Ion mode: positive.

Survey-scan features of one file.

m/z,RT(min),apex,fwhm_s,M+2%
236.999,3.50,5.5e3,12,-
98.985,3.51,4.0e3,3,-
218.974,3.51,3.9e3,5,-
198.940,3.52,1.5e4,1,-
188.921,3.52,1.2e4,2,-
318.876,3.52,9.3e3,1,-
231.908,3.52,8.4e3,18,-
273.955,3.52,7.0e3,13,-
280.094,3.52,5.7e3,2,-
255.945,3.52,1.2e4,31,-
239.966,3.52,7.3e3,39,-
827.856,3.52,4.2e3,5,-
733.986,3.52,3.7e3,2,-
184.002,3.53,1.3e4,120,-
827.658,3.53,5.1e3,1,-
733.783,3.53,4.4e3,2,-
690.053,3.53,5.7e3,2,-
689.880,3.53,5.0e3,4,-
551.316,3.53,3.4e3,3,-
661.573,3.54,3.5e3,2,-
171.148,3.54,2.2e4,3,-
255.942,3.54,1.2e4,2,-
712.052,3.55,2.5e4,2,-
257.979,3.55,4.4e3,5,-
486.481,3.56,3.7e3,2,-
648.765,3.56,4.8e3,2,-
690.389,3.56,3.3e3,3,-
177.953,3.57,5.6e3,18,-
90.526,3.57,3.4e3,115,-
115.960,3.58,3.2e3,17,-
123.040,3.59,1.2e4,128,-
714.858,3.60,8.7e3,3,-
695.881,3.60,2.2e4,2,-
476.908,3.60,1.4e4,2,-
613.347,3.60,7.9e3,3,-
613.841,3.60,4.7e3,2,-
73.532,3.60,3.3e3,108,-
706.877,3.61,9.8e3,2,-
584.567,3.61,5.5e3,2,-
236.164,3.61,5.1e3,3,-
778.749,3.61,3.2e3,1,-
894.908,3.61,3.8e3,1,-
217.104,3.62,4.2e3,3,-
149.058,3.62,1.5e4,2,-
199.129,3.62,6.0e3,1,-
295.049,3.62,4.8e3,3,-
656.058,3.63,5.4e3,2,-
525.051,3.63,4.2e3,2,-
655.817,3.63,3.9e3,2,-
218.974,3.63,3.8e3,12,-
524.860,3.63,3.6e3,2,-
646.324,3.63,2.1e4,2,-
861.425,3.63,9.1e3,2,-
312.152,3.63,4.5e3,3,-
655.807,3.63,3.9e3,2,-
236.999,3.64,5.2e3,15,-
61.008,3.64,4.7e3,85,-
239.966,3.64,8.0e3,10,-
736.394,3.64,5.0e3,2,-
257.975,3.64,4.2e3,4,-
126.991,3.65,4.7e3,22,-
331.203,3.65,3.5e3,2,-
799.102,3.67,5.7e3,3,-
185.117,3.67,4.2e3,3,-
798.932,3.67,3.3e3,3,-
342.079,3.68,7.3e3,2,-
884.475,3.68,5.6e3,2,-
884.887,3.68,4.3e3,3,-
737.576,3.68,4.3e3,2,-
799.437,3.68,4.0e3,3,-
737.400,3.68,5.7e3,3,-
884.680,3.68,5.6e3,3,-
737.229,3.68,5.0e3,2,-
272.933,3.69,7.8e3,45,-
177.950,3.69,5.0e3,30,-
218.151,3.70,5.4e3,20,-
282.903,3.70,3.7e3,12,-
786.599,3.71,4.0e3,15,-
857.461,3.72,4.7e3,2,-
298.040,3.72,3.7e3,12,-
591.312,3.73,3.6e3,2,-
239.969,3.73,7.3e3,3,-
858.127,3.73,4.0e3,2,-
337.227,3.74,5.0e3,2,-
326.085,3.76,1.4e4,2,-
761.909,3.77,5.2e3,2,-
257.979,3.77,3.9e3,6,-
761.742,3.77,3.6e3,2,-
231.904,3.78,5.8e3,3,-
989.516,3.78,5.0e3,2,-
861.756,3.78,4.9e3,2,-
646.820,3.78,4.0e3,2,-
913.893,3.78,3.7e3,2,-
761.585,3.79,4.9e3,8,-
385.147,3.79,1.8e4,2,-
401.116,3.79,3.5e3,2,-
112.977,3.80,1.3e4,258,-
440.259,3.80,3.2e3,9,-
239.966,3.81,7.0e3,16,-
819.060,3.81,3.9e3,2,-
204.173,3.82,4.6e3,2,-
273.951,3.82,3.4e3,2,-
231.907,3.83,5.9e3,12,-
871.978,3.83,3.8e3,2,-
315.175,3.83,3.7e3,3,-
361.200,3.86,8.0e3,2,-
353.232,3.86,5.4e3,3,-
399.768,3.86,4.1e3,27,-
754.514,3.86,3.4e3,1,-
393.223,3.87,7.4e3,3,-
808.575,3.90,4.7e3,6,-
838.441,3.90,3.3e3,2,-
788.610,3.91,3.2e3,3,-
782.567,3.92,9.9e3,15,-
787.613,3.94,4.8e3,4,-
734.565,3.94,3.3e3,7,-
786.599,3.94,1.0e4,24,-
960.385,3.94,7.2e3,3,-
748.338,3.94,5.5e3,3,-
801.424,3.94,3.8e3,3,-
788.623,3.95,5.0e3,1,-
760.583,3.95,1.5e4,22,-
942.239,3.95,8.7e3,4,-
236.999,3.95,4.1e3,4,-
801.858,3.95,3.4e3,3,-
841.624,3.96,7.3e3,3,-
720.629,3.96,4.0e3,3,-
744.038,3.96,3.5e3,3,-
757.311,3.96,2.1e4,3,-
783.572,3.96,6.2e3,7,-
948.174,3.96,3.8e3,3,-
961.849,3.96,3.3e3,3,-
797.372,3.97,8.5e3,2,-
883.596,3.97,6.3e3,5,-
688.833,3.97,5.4e3,1,-
831.796,3.97,3.4e3,3,-
946.372,3.97,9.5e3,3,-
800.624,3.97,5.1e3,2,-
721.290,3.98,1.8e4,3,-
841.284,3.98,1.7e4,3,-
688.688,3.98,9.9e3,3,-
721.581,3.98,6.6e3,3,-
810.598,3.98,4.0e3,5,-
883.348,3.98,8.0e3,2,-
842.439,3.98,4.3e3,7,-
890.832,3.99,1.3e4,4,-
808.584,4.00,6.1e3,18,-
393.223,4.01,6.8e3,4,-
787.603,4.01,5.5e3,7,-
273.956,4.01,8.2e3,2,-
231.907,4.01,7.7e3,12,-
942.433,4.03,3.5e3,2,-
836.126,4.03,9.0e3,3,-
799.322,4.04,3.4e3,2,-
690.810,4.04,5.4e3,3,-
788.617,4.06,5.5e3,17,-
366.139,4.07,1.1e4,15,-
787.596,4.07,4.5e3,7,-
722.391,4.07,4.8e3,3,-
512.197,4.08,1.7e4,12,-
658.254,4.08,1.0e4,12,-
462.269,4.08,3.7e3,2,-
787.608,4.09,5.0e3,3,-
513.200,4.09,3.6e3,10,-
831.555,4.09,3.5e3,5,-
841.447,4.10,6.3e3,3,-
797.223,4.10,5.6e3,3,-
797.323,4.11,4.2e3,3,-
782.575,4.12,4.9e3,3,-
657.232,4.12,4.3e3,20,-
934.439,4.12,3.8e3,2,-
812.612,4.12,3.6e3,4,-
296.117,4.13,6.4e3,2,-
299.109,4.14,4.7e3,3,-
805.269,4.15,4.2e3,1,-
782.566,4.15,4.5e3,3,-
787.605,4.16,4.8e3,8,-
988.707,4.16,6.3e3,3,-
375.235,4.17,3.9e3,2,-
368.241,4.18,4.0e3,2,-
781.549,4.18,3.8e3,2,-
810.600,4.18,5.2e3,8,-
393.222,4.19,7.2e3,5,-
841.335,4.19,4.0e3,2,-
213.145,4.20,3.2e3,2,-
788.609,4.20,4.1e3,2,-
487.154,4.21,4.6e3,2,-
357.136,4.21,3.7e3,4,-
493.165,4.22,3.5e3,2,-
266.174,4.23,8.6e3,2,-
261.110,4.23,4.6e3,2,-
160.984,4.24,6.6e3,3,-
916.051,4.24,3.4e3,3,-
841.454,4.24,3.3e3,3,-
851.871,4.26,6.6e3,5,-
929.219,4.27,7.6e3,4,-
929.037,4.27,7.5e3,4,-
479.142,4.28,2.6e4,3,104
290.073,4.28,7.4e3,4,-
239.966,4.28,6.1e3,17,-
255.942,4.29,8.1e3,6,-
202.215,4.29,7.6e3,2,-
177.954,4.29,4.3e3,9,-
272.933,4.30,5.9e3,20,-
353.229,4.31,1.2e4,3,-
369.195,4.31,4.1e3,2,-
262.110,4.32,4.9e3,3,-
262.236,4.34,1.1e4,3,-
199.182,4.35,1.1e4,2,-
272.936,4.35,6.3e3,3,-
236.999,4.36,4.7e3,24,-
504.263,4.38,1.9e4,2,-
488.296,4.38,1.8e4,2,-
448.306,4.38,4.1e3,2,-
243.628,4.38,3.8e3,2,-
337.250,4.38,4.8e3,3,-
627.533,4.38,3.8e3,14,-
147.035,4.39,3.3e3,28,-
585.272,4.40,7.4e3,2,-
163.076,4.40,3.3e3,3,-
245.138,4.40,3.3e3,3,-
246.151,4.41,6.5e3,4,-
177.950,4.41,4.6e3,13,-
126.994,4.42,3.7e3,5,-
627.536,4.43,4.4e3,6,-
210.185,4.43,4.1e3,2,-
786.595,4.44,3.9e3,9,-
257.131,4.46,5.4e3,3,-
187.054,4.46,3.2e3,3,-
464.281,4.48,3.2e3,3,-
272.936,4.48,5.9e3,2,-
657.235,4.49,4.3e3,13,-
147.034,4.50,3.6e3,23,-
198.939,4.51,1.7e4,1,-
188.919,4.51,1.3e4,1,-
316.053,4.51,1.1e4,1,-
231.908,4.51,8.4e3,12,-
151.035,4.51,7.6e3,14,-
236.999,4.53,5.3e3,12,-
255.945,4.54,1.0e4,35,-
181.122,4.54,3.8e3,3,-
557.222,4.56,1.3e4,3,-
282.903,4.57,3.4e3,20,-
761.592,4.57,3.4e3,19,-
177.953,4.58,4.6e3,9,-
786.593,4.59,3.7e3,2,-
464.279,4.59,3.2e3,4,-
287.173,4.60,7.2e3,3,-
257.979,4.60,3.3e3,3,-
786.603,4.61,3.5e3,8,-
367.138,4.62,5.7e3,3,-
282.907,4.65,3.3e3,3,-
250.177,4.65,1.2e4,6,-
219.896,4.66,3.4e3,12,-
301.075,4.67,4.3e3,13,-
255.945,4.70,1.0e4,6,-
786.594,4.70,3.5e3,4,-
231.907,4.71,6.5e3,10,-
247.176,4.71,5.5e3,3,-
292.153,4.73,1.8e4,3,-
583.255,4.73,5.9e3,3,-
236.999,4.75,6.2e3,7,-
255.010,4.75,3.4e3,90,-
257.979,4.76,3.2e3,4,-
156.040,4.76,9.2e3,127,-
219.899,4.77,3.5e3,8,-
359.290,4.78,4.4e3,3,-
126.989,4.80,4.3e3,10,-
231.904,4.81,6.4e3,3,-
282.907,4.81,3.3e3,4,-
177.951,4.82,5.0e3,22,-
115.963,4.82,4.1e3,3,-
301.071,4.82,3.5e3,3,-
349.245,4.82,3.2e3,3,-
355.263,4.83,8.3e3,3,-
353.155,4.83,7.8e3,3,-
373.275,4.83,3.6e3,3,-
786.592,4.83,3.2e3,2,-
167.548,4.83,3.5e3,42,-
633.256,4.84,9.6e3,3,-
309.131,4.86,2.0e4,3,-
239.966,4.86,7.4e3,33,-
231.907,4.86,6.9e3,8,-
365.274,4.86,5.2e3,3,-
126.995,4.86,4.2e3,8,-
255.153,4.87,3.9e3,2,-
255.945,4.87,1.0e4,3,-
218.151,4.87,5.1e3,41,-
236.999,4.88,5.9e3,12,-
627.529,4.88,3.8e3,3,-
760.586,4.89,4.3e3,13,-
350.140,4.89,3.4e3,3,-
255.942,4.90,1.0e4,4,-
244.641,4.90,4.9e3,3,-
488.267,4.91,8.1e3,3,-
472.302,4.91,7.2e3,3,-
432.310,4.91,4.9e3,3,-
171.139,4.91,3.3e3,3,-
208.943,4.91,6.2e3,184,-
491.233,4.92,3.4e3,3,-
288.287,4.93,6.4e3,3,-
219.896,4.94,3.5e3,12,-
229.139,4.94,3.4e3,20,-
605.550,4.94,4.2e3,32,-
255.945,4.95,1.0e4,5,-
129.978,4.96,3.6e3,125,-
344.219,4.97,9.5e3,3,-
614.180,4.97,3.9e3,4,-
130.966,4.98,2.5e4,198,-
288.291,4.98,8.4e3,6,-
245.077,4.98,5.7e3,3,-
385.305,4.98,5.3e3,3,-
149.023,4.98,3.3e3,2,-
239.966,5.01,7.4e3,8,-
316.055,5.01,1.1e4,2,-
101.949,5.01,1.0e4,64,-
231.907,5.01,8.1e3,5,-
280.098,5.01,6.3e3,2,-
273.955,5.01,4.9e3,10,-
100.110,5.01,4.6e3,1,-
229.143,5.01,3.8e3,4,-
77.038,5.01,3.8e3,2,-
488.268,5.02,1.0e4,3,-
472.300,5.02,8.7e3,3,-
432.310,5.02,7.9e3,3,-
265.153,5.02,3.8e3,3,-
176.554,5.02,3.5e3,126,-
244.638,5.02,6.9e3,4,-
158.960,5.04,1.0e4,107,-
231.904,5.04,6.5e3,3,-
260.235,5.04,3.7e3,2,-
279.092,5.05,7.9e3,7,-
255.942,5.05,1.1e4,5,-
177.955,5.06,4.0e3,2,-
110.008,5.06,1.6e4,90,-
443.234,5.09,4.1e3,3,-
229.139,5.10,3.5e3,12,-
535.205,5.11,1.5e4,3,108
318.106,5.11,1.1e4,3,43
218.151,5.12,5.4e3,7,-
219.896,5.13,3.3e3,6,-
236.999,5.14,5.4e3,17,-
147.035,5.14,4.8e3,93,-
254.246,5.14,1.3e4,3,-
214.252,5.15,1.2e4,3,-
475.243,5.16,1.2e4,3,-
603.533,5.16,3.6e3,32,-
251.000,5.16,3.5e3,3,-
475.238,5.17,1.2e4,3,-
348.988,5.17,6.8e3,4,-
350.985,5.17,6.5e3,4,-
126.990,5.17,4.7e3,19,-
627.542,5.17,4.4e3,3,-
327.007,5.17,3.9e3,4,-
329.002,5.17,3.4e3,3,-
256.954,5.17,3.5e3,31,-
279.092,5.18,8.2e3,12,-
327.179,5.18,4.7e3,3,-
256.299,5.19,6.7e3,3,-
239.966,5.21,8.1e3,29,-
177.952,5.21,4.5e3,12,-
257.975,5.21,3.2e3,12,-
218.977,5.21,3.2e3,4,-
228.267,5.21,5.5e3,3,-
272.933,5.22,8.1e3,47,-
344.281,5.22,4.9e3,3,-
272.936,5.24,7.4e3,3,-
255.945,5.25,1.1e4,25,-
134.116,5.25,5.4e3,122,-
219.899,5.27,3.5e3,11,-
238.216,5.28,5.8e3,3,-
839.461,5.28,5.7e3,3,-
839.263,5.28,4.3e3,3,-
839.662,5.28,5.7e3,3,-
218.151,5.28,5.3e3,26,-
847.053,5.28,3.9e3,3,-
847.253,5.28,3.3e3,3,-
231.907,5.29,6.6e3,15,-
177.949,5.29,3.7e3,2,-
282.903,5.30,4.1e3,39,-
272.936,5.32,7.9e3,3,-
298.273,5.32,5.9e3,3,-
256.954,5.32,3.6e3,3,-
174.127,5.32,1.5e4,3,-
160.985,5.32,6.6e3,37,-
281.264,5.33,6.0e3,3,-
369.311,5.33,4.0e3,2,-
324.236,5.34,1.2e4,3,-
209.191,5.34,3.7e3,2,-
760.582,5.35,4.7e3,19,-
603.533,5.35,4.2e3,59,-
167.548,5.35,3.6e3,28,-
168.028,5.36,4.2e3,3,-
177.951,5.37,3.9e3,11,-
256.954,5.37,3.6e3,7,-
286.272,5.40,7.3e3,3,-
82.014,5.41,6.3e3,130,-
453.166,5.41,6.7e3,3,-
437.192,5.42,2.1e4,3,-
255.942,5.42,1.1e4,3,-
